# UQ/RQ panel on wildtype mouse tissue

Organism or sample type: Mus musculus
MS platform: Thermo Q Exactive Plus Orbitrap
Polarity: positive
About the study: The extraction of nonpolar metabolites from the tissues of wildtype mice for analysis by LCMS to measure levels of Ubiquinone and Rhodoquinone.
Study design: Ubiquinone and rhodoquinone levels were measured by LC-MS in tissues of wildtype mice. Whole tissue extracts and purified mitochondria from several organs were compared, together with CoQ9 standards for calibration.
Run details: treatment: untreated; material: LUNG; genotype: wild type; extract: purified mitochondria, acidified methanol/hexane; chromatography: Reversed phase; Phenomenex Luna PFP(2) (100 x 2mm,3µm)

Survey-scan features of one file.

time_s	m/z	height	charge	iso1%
529	879.604	2.0e4	-	-
529	870.710	1.8e4	-	-
529	673.529	1.6e4	-	-
529	700.558	1.5e4	-	-
529	775.577	1.4e4	-	-
529	872.722	1.3e4	-	-
530	902.543	1.7e4	-	-
530	730.557	1.9e4	-	-
530	605.414	1.7e4	-	-
530	907.868	1.7e4	-	-
530	649.446	1.5e4	1	35
530	837.590	1.4e4	-	-
530	911.708	3.1e4	-	-
530	732.560	2.1e4	-	-
530	907.669	2.1e4	1	44
530	788.610	2.0e4	-	-
530	935.720	1.7e4	-	-
530	753.517	2.1e4	-	-
530	677.487	1.9e4	-	-
530	836.582	1.6e4	-	-
530	902.534	1.4e4	-	-
530	814.643	1.3e4	-	-
531	899.753	1.5e4	-	-
531	730.438	1.8e4	-	-
531	891.685	1.7e4	-	-
531	907.851	1.6e4	-	-
531	880.619	1.5e4	-	-
531	790.589	1.3e4	-	-
531	883.676	1.5e4	-	-
531	605.422	1.4e4	-	-
531	937.710	1.8e4	-	-
531	933.688	1.7e4	-	-
531	872.728	1.4e4	-	-
531	693.477	1.3e4	-	-
531	867.676	1.6e4	-	-
531	649.437	1.6e4	-	-
531	910.692	1.4e4	-	-
531	686.426	3.3e4	-	-
531	751.522	1.7e4	-	-
531	792.596	1.6e4	-	-
531	643.520	1.4e4	-	-
531	883.663	1.3e4	-	-
532	673.535	1.4e4	-	-
532	730.550	1.9e4	-	-
532	932.871	1.8e4	-	-
532	792.581	1.7e4	-	-
532	936.714	1.3e4	-	-
532	907.259	1.4e4	-	-
532	935.723	1.4e4	-	-
532	867.684	2.0e4	-	-
532	748.552	2.0e4	-	-
532	776.577	1.4e4	-	-
533	883.676	2.0e4	-	-
534	677.488	1.7e4	-	-
534	700.547	1.4e4	-	-
534	639.618	1.3e4	-	-
534	907.674	1.9e4	-	-
534	883.664	1.5e4	-	-
534	935.702	1.8e4	1	60
534	884.688	1.5e4	-	-
534	932.876	1.3e4	-	-
534	702.536	2.3e4	1	33
535	935.709	1.9e4	-	-
535	907.866	1.7e4	-	-
535	648.466	1.4e4	-	-
535	656.525	1.6e4	-	-
535	774.584	1.5e4	-	-
535	734.558	1.3e4	-	-
535	932.866	1.3e4	-	-
536	817.469	2.2e4	-	-
536	649.446	1.6e4	-	-
536	748.548	2.2e4	-	-
536	690.526	1.6e4	-	-
536	673.537	1.5e4	-	-
536	777.582	1.3e4	-	-
536	753.511	2.3e4	-	-
536	788.611	1.9e4	-	-
537	693.470	1.3e4	-	-
537	885.691	2.3e4	-	-
537	898.747	2.1e4	1	87
537	918.700	1.7e4	-	-
537	811.569	1.5e4	-	-
537	867.686	2.9e4	-	-
537	614.487	3.0e4	-	-
537	883.677	2.1e4	-	-
537	710.511	2.0e4	-	-
537	863.623	1.8e4	-	-
537	880.625	1.7e4	-	-
537	837.589	1.3e4	-	-
537	732.557	2.5e4	-	-
537	870.713	1.9e4	-	-
537	910.707	1.3e4	-	-
537	817.449	2.1e4	-	-
537	639.617	1.4e4	-	-
537	706.509	1.3e4	-	-
538	746.561	1.5e4	-	-
538	642.513	2.8e4	-	-
538	704.518	2.1e4	-	-
538	814.642	1.4e4	-	-
538	764.557	1.3e4	-	-
538	726.456	2.3e4	-	-
538	907.684	1.7e4	-	-
538	891.685	1.6e4	-	-
539	777.583	1.3e4	-	-
539	686.423	3.3e4	-	-
539	730.559	2.0e4	-	-
539	863.615	1.7e4	-	-
539	886.702	1.6e4	-	-
539	733.557	1.4e4	-	-
539	697.655	2.4e4	-	-
539	700.559	1.6e4	-	-
539	649.443	1.7e4	-	-
539	616.588	4.7e4	-	-
539	792.584	1.9e4	-	-
539	924.763	1.9e4	-	-
539	734.570	1.5e4	-	-
539	669.426	2.6e4	-	-
539	891.679	1.9e4	-	-
539	791.550	1.7e4	-	-
539	788.896	2.3e4	-	-
539	835.572	2.0e4	1	79
539	913.718	2.0e4	-	-
539	767.531	1.9e4	-	-
539	910.699	1.7e4	-	-
539	705.510	1.5e4	-	-
539	605.521	1.5e4	-	-
539	819.596	1.4e4	-	-
540	748.554	2.4e4	-	-
540	793.593	1.8e4	-	-
540	673.539	1.4e4	-	-
540	885.687	1.5e4	-	-
540	689.528	1.8e4	-	-
541	907.683	2.1e4	-	-
541	915.700	1.3e4	-	-
541	871.728	2.3e4	-	-
541	891.687	2.2e4	-	-
541	870.710	2.2e4	-	-
541	937.722	1.8e4	-	-
541	710.505	1.7e4	-	-
541	925.756	1.7e4	-	-
541	868.695	1.6e4	-	-
541	659.516	1.3e4	-	-
541	881.627	1.3e4	-	-
541	723.509	2.9e4	1	35
541	669.430	1.8e4	-	-
542	659.507	1.3e4	-	-
542	879.612	2.1e4	-	-
542	727.463	2.0e4	-	-
542	733.556	1.3e4	-	-
542	885.699	2.1e4	-	-
542	933.691	1.8e4	-	-
542	858.666	1.6e4	-	-
542	775.580	1.4e4	-	-
542	633.457	1.4e4	-	-
542	841.670	1.3e4	-	-
542	790.584	1.3e4	-	-
542	854.584	1.3e4	-	-
542	870.714	2.0e4	-	-
542	892.687	1.3e4	-	-
543	910.697	1.6e4	-	-
543	835.563	1.4e4	-	-
543	776.573	1.4e4	-	-
543	717.557	1.3e4	-	-
543	753.517	2.1e4	1	32
543	907.666	1.9e4	-	-
543	693.488	1.8e4	-	-
543	748.545	1.7e4	-	-
543	730.564	1.9e4	-	-
543	677.483	1.4e4	-	-
543	906.867	1.3e4	-	-
544	690.527	1.9e4	-	-
544	751.526	1.8e4	-	-
544	673.528	1.4e4	-	-
544	629.498	1.3e4	-	-
544	832.633	1.3e4	-	-
544	913.719	1.8e4	-	-
544	649.444	1.7e4	1	50
544	886.697	1.5e4	-	-
544	610.616	4.9e4	-	-
544	659.515	1.6e4	-	-
544	774.585	1.6e4	-	-
544	899.754	1.4e4	-	-
544	749.547	1.4e4	-	-
544	933.682	1.3e4	-	-
544	870.723	1.7e4	-	-
545	908.675	1.5e4	-	-
545	880.606	1.3e4	-	-
545	791.558	1.3e4	-	-
545	935.712	2.1e4	-	-
545	702.535	2.1e4	-	-
545	883.673	1.8e4	-	-
545	861.595	1.8e4	-	-
545	879.604	2.2e4	-	-
545	863.621	1.5e4	-	-
545	619.435	1.3e4	-	-
546	907.657	2.5e4	-	-
546	899.755	1.8e4	-	-
546	868.697	1.4e4	-	-
546	905.623	1.4e4	-	-
546	746.556	1.4e4	-	-
546	730.564	1.8e4	-	-
546	863.608	1.5e4	-	-
546	841.670	1.4e4	-	-
547	710.509	1.9e4	-	-
547	682.480	1.8e4	-	-
547	865.665	1.4e4	-	-
547	738.529	1.3e4	-	-
547	867.693	2.3e4	-	-
547	871.720	2.1e4	-	-
547	730.553	2.0e4	-	-
547	601.468	1.8e4	-	-
547	910.701	1.7e4	-	-
547	643.521	1.6e4	-	-
547	734.569	1.3e4	-	-
547	857.662	1.3e4	-	-
548	879.614	2.0e4	1	76
548	792.594	1.9e4	-	-
548	639.617	1.4e4	-	-
548	885.697	2.2e4	-	-
548	835.571	1.9e4	-	-
548	819.596	1.5e4	-	-
548	818.605	1.3e4	-	-
548	793.597	2.0e4	-	-
548	774.584	1.5e4	-	-
549	733.544	1.3e4	-	-
549	879.606	2.3e4	-	-
549	934.883	1.9e4	-	-
549	677.480	1.5e4	-	-
549	721.491	1.3e4	-	-
549	648.466	1.3e4	-	-
549	912.711	1.4e4	-	-
549	649.437	1.6e4	-	-
549	656.520	1.4e4	-	-
549	719.549	1.3e4	2	61
549	682.486	2.2e4	-	-
549	744.580	1.4e4	1	62
549	761.583	1.3e4	-	-
549	638.618	3.0e4	-	-
550	659.514	1.6e4	-	-
550	909.693	3.3e4	-	-
550	911.709	3.1e4	1	72
550	730.424	2.9e4	-	-
550	898.750	2.6e4	-	-
550	817.448	2.3e4	-	-
550	870.712	2.3e4	-	-
550	713.442	2.2e4	-	-
550	753.506	1.8e4	-	-
550	693.472	1.7e4	-	-
550	886.708	1.7e4	-	-
550	677.485	1.6e4	-	-
550	928.724	1.4e4	-	-
550	775.572	1.4e4	-	-
550	936.714	1.4e4	-	-
550	738.537	1.4e4	-	-
550	857.660	1.3e4	-	-
550	879.607	2.3e4	1	77
550	868.694	1.5e4	-	-
550	746.556	1.4e4	1	75
551	702.529	1.8e4	-	-
551	731.490	2.2e4	-	-
551	673.529	1.4e4	-	-
551	707.489	1.3e4	-	-
551	922.734	3.0e4	-	-
551	835.577	1.7e4	-	-
551	836.582	1.5e4	-	-
551	774.581	1.5e4	-	-
551	918.703	1.4e4	-	-
551	836.569	1.3e4	-	-
552	727.468	1.8e4	-	-
552	734.814	1.7e4	-	-
552	868.699	1.6e4	-	-
552	835.569	2.0e4	-	-
552	619.438	1.3e4	-	-
552	748.552	1.9e4	-	-
552	601.468	1.9e4	-	-
552	689.531	1.6e4	-	-
552	705.508	1.5e4	-	-
552	907.676	2.0e4	-	-
552	943.717	1.3e4	-	-
552	883.683	2.0e4	-	-
553	753.507	1.8e4	-	-
553	925.752	1.4e4	-	-
553	605.418	2.0e4	-	-
553	935.716	1.9e4	-	-
553	639.608	1.5e4	-	-
553	863.616	1.5e4	-	-
553	790.587	1.3e4	-	-
553	631.550	3.7e4	-	-
553	730.564	2.4e4	-	-
553	788.610	1.9e4	-	-
553	689.524	1.6e4	-	-
553	837.579	1.5e4	-	-
553	884.687	2.2e4	-	-
553	727.469	1.7e4	-	-
553	910.699	1.7e4	-	-
553	939.729	1.4e4	-	-
553	775.575	1.4e4	-	-
554	819.599	1.5e4	1	63
554	881.619	1.4e4	-	-
555	891.694	1.6e4	-	-
555	883.675	2.3e4	-	-
555	705.512	1.4e4	-	-
555	710.510	2.1e4	-	-
555	879.620	2.1e4	-	-
555	673.535	1.9e4	-	-
555	738.541	1.3e4	-	-
555	871.722	2.3e4	-	-
555	907.667	2.1e4	-	-
555	817.471	1.9e4	-	-
555	924.753	1.6e4	-	-
555	938.727	1.5e4	-	-
555	905.616	1.4e4	-	-
555	915.698	1.3e4	-	-
556	601.469	1.9e4	-	-
556	907.657	1.9e4	-	-
556	702.535	1.8e4	-	-
556	832.637	1.3e4	-	-
556	719.559	1.3e4	-	-
556	923.759	3.1e4	-	-
556	937.720	2.4e4	-	-
556	925.757	1.3e4	-	-
556	872.740	1.3e4	-	-
556	867.691	2.2e4	-	-
556	605.529	2.1e4	-	-
556	934.878	1.8e4	-	-
556	677.490	1.7e4	-	-
557	686.425	3.5e4	-	-
557	611.618	2.7e4	-	-
557	638.619	2.5e4	-	-
557	935.703	2.3e4	-	-
557	791.549	1.9e4	-	-
557	858.665	1.6e4	-	-
557	814.644	1.6e4	-	-
557	733.553	1.5e4	-	-
557	908.684	1.4e4	-	-
557	774.583	1.4e4	-	-
557	837.582	1.4e4	-	-
557	861.606	1.3e4	-	-
557	669.426	2.4e4	-	-
557	796.529	2.1e4	-	-
557	792.589	1.8e4	-	-
557	673.526	1.4e4	-	-
557	659.508	1.3e4	-	-
557	793.597	2.0e4	-	-
557	689.527	1.7e4	-	-
557	762.560	1.7e4	-	-
557	700.558	1.4e4	-	-
557	656.525	1.4e4	-	-
558	863.616	1.5e4	-	-
558	935.719	1.5e4	-	-
558	933.693	1.3e4	-	-
558	935.701	1.7e4	-	-
558	841.677	1.3e4	-	-
558	879.609	2.6e4	-	-
558	898.749	2.3e4	-	-
558	885.700	1.8e4	-	-
558	819.591	1.7e4	-	-
558	749.544	1.4e4	-	-
559	733.542	1.3e4	-	-
559	730.563	1.8e4	-	-
559	792.593	1.6e4	-	-
560	601.471	1.7e4	-	-
560	836.573	1.6e4	-	-
560	659.511	1.5e4	-	-
560	790.587	1.5e4	-	-
560	880.627	1.3e4	-	-
560	610.631	4.5e4	-	-
560	788.895	2.0e4	-	-
560	792.586	1.7e4	-	-
560	912.725	1.6e4	-	-
560	673.537	1.5e4	-	-
560	648.471	1.4e4	-	-
560	702.535	1.9e4	-	-
561	629.503	1.8e4	-	-
561	730.557	1.9e4	-	-
561	605.422	1.6e4	-	-
561	892.690	1.3e4	-	-
561	774.584	1.6e4	-	-
561	730.435	1.5e4	-	-
561	925.759	1.3e4	-	-
561	733.551	1.3e4	-	-
561	648.477	1.3e4	-	-
561	746.558	1.3e4	-	-
562	885.703	2.0e4	-	-
562	791.552	1.7e4	-	-
562	792.580	1.4e4	-	-
562	943.714	1.3e4	-	-
562	835.577	1.7e4	-	-
562	721.491	1.3e4	-	-
562	750.524	2.4e4	-	-
562	811.565	1.3e4	-	-
562	661.509	1.8e4	-	-
562	677.482	1.6e4	-	-
562	791.544	1.4e4	-	-
563	870.716	2.1e4	-	-
563	649.442	1.8e4	-	-
563	748.559	1.7e4	-	-
563	884.695	1.7e4	-	-
563	777.591	1.7e4	-	-
563	886.702	1.4e4	-	-
